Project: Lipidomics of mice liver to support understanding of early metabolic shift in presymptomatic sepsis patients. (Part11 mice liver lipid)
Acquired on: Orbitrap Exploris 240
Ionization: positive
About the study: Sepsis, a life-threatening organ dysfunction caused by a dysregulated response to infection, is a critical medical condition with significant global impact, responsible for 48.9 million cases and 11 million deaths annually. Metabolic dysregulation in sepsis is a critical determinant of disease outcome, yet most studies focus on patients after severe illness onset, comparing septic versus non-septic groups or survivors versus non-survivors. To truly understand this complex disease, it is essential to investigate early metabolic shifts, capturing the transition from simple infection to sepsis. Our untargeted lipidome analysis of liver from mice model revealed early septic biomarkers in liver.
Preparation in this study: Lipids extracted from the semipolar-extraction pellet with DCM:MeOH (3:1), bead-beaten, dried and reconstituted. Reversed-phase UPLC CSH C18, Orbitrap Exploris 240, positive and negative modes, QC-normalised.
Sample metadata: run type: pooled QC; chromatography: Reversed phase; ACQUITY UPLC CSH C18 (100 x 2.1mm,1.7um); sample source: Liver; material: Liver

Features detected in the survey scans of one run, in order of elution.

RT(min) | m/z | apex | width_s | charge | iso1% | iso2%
17.21 | 880.833 | 4.7e5 | 5 | 1 | 60 | 22
19.97 | 721.579 | 4.1e5 | 298 | - | - | -
20.13 | 228.105 | 8.8e5 | 182 | - | - | -
20.56 | 371.241 | 7.0e5 | 310 | - | - | -
20.98 | 216.923 | 5.3e5 | 229 | - | - | -
20.99 | 388.394 | 3.0e6 | 409 | 1 | 29 | 4
20.99 | 360.363 | 1.5e6 | 387 | 1 | 30 | 4
21.01 | 226.951 | 1.8e6 | 9 | 1 | 4 | -
21.01 | 295.957 | 4.0e5 | 5 | - | - | -
21.01 | 408.919 | 3.6e5 | 7 | 1 | 17 | 16
21.02 | 430.914 | 9.8e5 | 7 | 1 | 6 | -
21.02 | 362.926 | 6.5e5 | 7 | 1 | 6 | -
21.02 | 566.889 | 6.2e5 | 6 | 1 | 9 | -
21.02 | 702.864 | 4.1e5 | 6 | 1 | 10 | -
21.02 | 395.411 | 3.6e5 | 3 | 1 | 21 | -
21.04 | 498.901 | 5.8e5 | 7 | 1 | 8 | -
21.04 | 634.876 | 4.9e5 | 7 | - | - | -
21.04 | 272.944 | 4.7e5 | 9 | 1 | 17 | -
21.05 | 288.922 | 7.8e5 | 12 | 1 | 5 | -
21.06 | 424.897 | 3.5e5 | 7 | - | - | -
21.16 | 513.843 | 4.8e5 | 3 | 1 | 15 | -
21.16 | 379.014 | 3.7e5 | 3 | - | - | -
